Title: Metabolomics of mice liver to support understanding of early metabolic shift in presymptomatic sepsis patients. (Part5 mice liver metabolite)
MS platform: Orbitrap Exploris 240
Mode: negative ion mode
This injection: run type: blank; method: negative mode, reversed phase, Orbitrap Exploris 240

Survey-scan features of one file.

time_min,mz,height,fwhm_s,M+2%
0.22,126.881,1.4e5,19,-
0.23,132.868,1.8e6,19,-
0.23,134.865,1.7e6,19,-
0.23,155.874,8.4e5,32,-
0.23,136.863,5.7e5,19,-
0.23,170.871,1.5e5,20,-
0.24,234.761,1.6e5,15,-
0.24,230.766,1.2e5,15,-
0.25,157.872,5.3e5,29,-
0.25,232.764,2.3e5,12,-
0.25,159.869,1.4e5,29,-
0.25,172.868,1.1e5,29,-
0.26,344.866,2.0e5,39,-
0.27,461.795,1.2e5,49,-
0.29,145.931,2.0e6,18,-
0.29,196.941,1.2e5,43,-
0.33,162.839,1.3e5,54,-
0.35,198.936,9.5e5,50,-
0.35,154.947,1.5e5,48,-
0.35,160.842,1.3e5,52,-
0.35,197.940,1.2e5,40,-
0.35,334.838,1.2e5,32,-
0.37,170.941,3.0e5,50,-
0.41,221.842,1.1e5,45,-
0.44,127.870,8.4e5,17,-
0.47,229.874,2.0e5,58,-
0.71,463.794,1.2e5,45,-
0.78,225.897,2.2e6,43,-
0.78,235.926,2.2e6,56,-
0.78,145.931,2.0e6,18,-
0.78,135.902,2.0e6,44,-
0.78,227.894,7.0e5,43,-
0.78,197.902,6.6e5,41,-
0.78,163.941,2.5e5,52,-
0.78,153.913,2.0e5,38,-
0.78,101.941,1.8e5,18,-
0.78,179.936,1.8e5,51,-
0.78,123.902,1.7e5,44,-
0.78,129.936,1.4e5,17,-
0.78,223.902,1.3e5,37,-
0.78,133.907,1.3e5,16,-
0.80,207.931,8.7e5,52,-
0.82,189.871,1.4e5,40,-
0.87,145.931,1.9e6,6,-
0.87,219.863,2.1e5,37,-
0.87,219.845,1.7e5,45,-
0.89,215.868,1.7e6,38,63
0.89,127.870,8.7e5,28,18
0.89,137.899,6.1e5,45,-
0.89,233.931,1.5e5,55,-
0.89,238.875,1.2e5,27,-
0.91,125.873,1.4e6,40,-
0.91,205.840,4.4e5,38,-
0.91,207.837,4.2e5,39,-
0.91,199.899,2.2e5,44,-
0.91,187.874,1.9e5,40,-
0.91,213.873,1.0e5,26,-
0.92,161.850,1.7e5,38,-
0.98,163.847,1.8e5,38,-
0.99,178.978,3.8e7,4,1
0.99,206.973,3.0e7,4,2
0.99,134.988,3.9e6,4,-
0.99,150.983,1.1e6,4,-
0.99,162.983,1.0e6,4,-
0.99,246.965,7.2e5,4,-
0.99,202.079,6.7e5,4,-
0.99,274.960,3.6e5,4,-
0.99,176.979,2.1e5,4,-
0.99,222.985,1.9e5,3,-
0.99,192.993,1.8e5,4,-
0.99,191.955,1.7e5,2,-
0.99,106.993,1.6e5,4,-
0.99,90.998,1.5e5,4,-
0.99,278.903,1.4e5,3,-
0.99,219.950,1.2e5,3,-
0.99,118.993,1.1e5,4,-
1.00,256.955,7.3e5,5,-
1.02,174.956,1.8e6,3,-
1.02,149.937,4.3e5,3,-
1.02,146.961,3.8e5,3,-
1.02,146.923,3.5e5,4,-
1.02,210.950,2.6e5,5,-
1.02,228.960,2.3e5,6,-
1.02,102.934,2.3e5,4,-
1.02,147.921,2.1e5,2,-
1.02,148.919,1.4e5,4,-
1.02,320.886,1.2e5,5,-
1.02,103.931,1.1e5,2,-
1.02,193.927,1.1e5,3,-
1.03,180.973,2.2e6,4,1
1.03,152.979,3.4e5,4,-
1.03,136.984,1.8e5,4,-
1.05,229.874,1.5e5,4,-
1.08,203.906,1.7e5,2,-
1.09,112.986,1.6e6,4,-
1.09,155.874,1.2e6,3,-
1.09,157.872,8.9e5,3,-
1.09,134.865,8.3e5,6,-
1.09,248.960,3.5e5,2,-
1.09,136.863,2.7e5,10,-
1.09,326.903,2.2e5,3,-
1.09,159.869,2.0e5,3,-
1.09,178.880,1.7e5,2,-
1.09,121.913,1.6e5,2,-
1.09,258.916,1.5e5,3,-
1.10,143.884,1.3e5,5,-
1.11,215.868,2.1e6,3,66
1.11,125.873,2.1e6,3,64
1.11,205.840,2.0e6,3,103
1.11,197.808,1.4e6,2,-
1.11,195.811,1.1e6,2,-
1.11,160.842,9.5e5,2,-
1.11,161.850,8.2e5,5,-
1.11,163.847,8.1e5,5,-
1.11,209.834,7.0e5,5,-
1.11,199.805,6.7e5,2,-
1.11,187.874,3.2e5,3,-
1.11,165.844,2.8e5,5,-
1.11,164.836,2.7e5,3,-
1.11,189.871,2.1e5,3,-
1.11,129.867,2.1e5,3,-
1.11,172.958,1.4e5,2,-
1.11,123.878,1.3e5,4,-
1.11,179.842,1.3e5,5,-
1.11,177.845,1.3e5,5,-
1.11,213.873,1.3e5,3,-
1.11,126.881,1.2e5,6,-
1.13,219.845,1.1e6,3,-
1.13,255.822,1.1e6,3,-
1.13,257.819,9.7e5,3,-
1.13,132.868,9.4e5,8,-
1.13,162.839,8.6e5,3,-
1.13,221.842,7.5e5,3,-
1.13,259.816,3.7e5,3,-
1.13,170.833,2.7e5,3,-
1.13,265.851,2.2e5,3,-
1.13,172.830,1.8e5,3,-
1.13,168.836,1.7e5,3,-
1.13,267.848,1.6e5,3,-
1.13,223.840,1.3e5,3,-
1.14,229.874,4.1e5,5,-
1.14,256.955,2.6e5,5,-
1.14,178.815,2.3e5,3,-
1.14,231.871,1.5e5,5,-
1.14,176.817,1.4e5,5,-
1.14,180.813,1.2e5,5,-
1.14,228.960,1.0e5,5,-
1.15,239.903,1.8e5,6,-
1.15,257.914,1.1e5,5,-
1.18,102.949,3.3e5,6,-
1.19,145.931,1.7e6,5,-
1.19,137.899,4.6e5,9,-
1.19,252.916,1.5e5,3,-
1.19,134.988,1.5e5,5,-
1.19,242.887,1.0e5,3,-
1.23,205.014,8.8e5,2,-
1.23,204.018,6.0e5,2,-
1.23,159.008,3.1e5,2,-
1.23,151.077,2.9e5,3,-
1.23,105.017,2.8e5,2,-
1.23,249.940,1.7e5,2,-
1.23,239.911,1.7e5,3,-
1.23,222.985,1.5e5,4,-
1.23,229.882,1.3e5,3,-
1.23,104.021,1.1e5,2,-
1.24,185.875,1.9e5,4,-
1.24,195.904,1.6e5,3,-
1.24,176.979,1.6e5,4,-
1.28,145.931,1.9e6,7,-
1.28,129.936,2.0e5,10,-
1.28,100.934,1.8e5,7,-
1.30,238.875,1.3e5,8,-
1.37,68.996,5.4e5,31,-
1.37,102.949,3.6e5,16,-
1.37,215.905,3.4e5,3,-
1.37,179.928,2.6e5,3,-
1.37,217.902,2.2e5,3,-
1.37,189.957,1.2e5,3,-
1.38,344.866,1.2e5,17,39
1.40,206.973,1.2e6,69,-
1.40,132.868,8.9e5,7,-
1.40,134.865,7.1e5,7,-
1.40,215.160,4.2e5,3,-
1.40,160.842,3.0e5,5,-
1.40,136.863,2.7e5,8,-
1.40,162.839,2.6e5,5,-
1.40,136.910,2.2e5,4,-
1.40,152.120,2.0e5,3,-
1.40,126.881,2.0e5,5,-
1.40,180.973,2.0e5,25,-
1.40,170.871,1.7e5,6,-
1.40,128.878,1.3e5,5,-
1.40,172.868,1.2e5,5,-
1.41,256.955,1.1e5,8,-
1.43,237.924,1.2e5,3,-
1.53,100.934,5.3e5,3,-
1.53,129.936,4.0e5,3,-
1.53,116.929,2.9e5,46,-
1.53,144.923,1.7e5,4,-
1.53,85.947,1.4e5,3,-
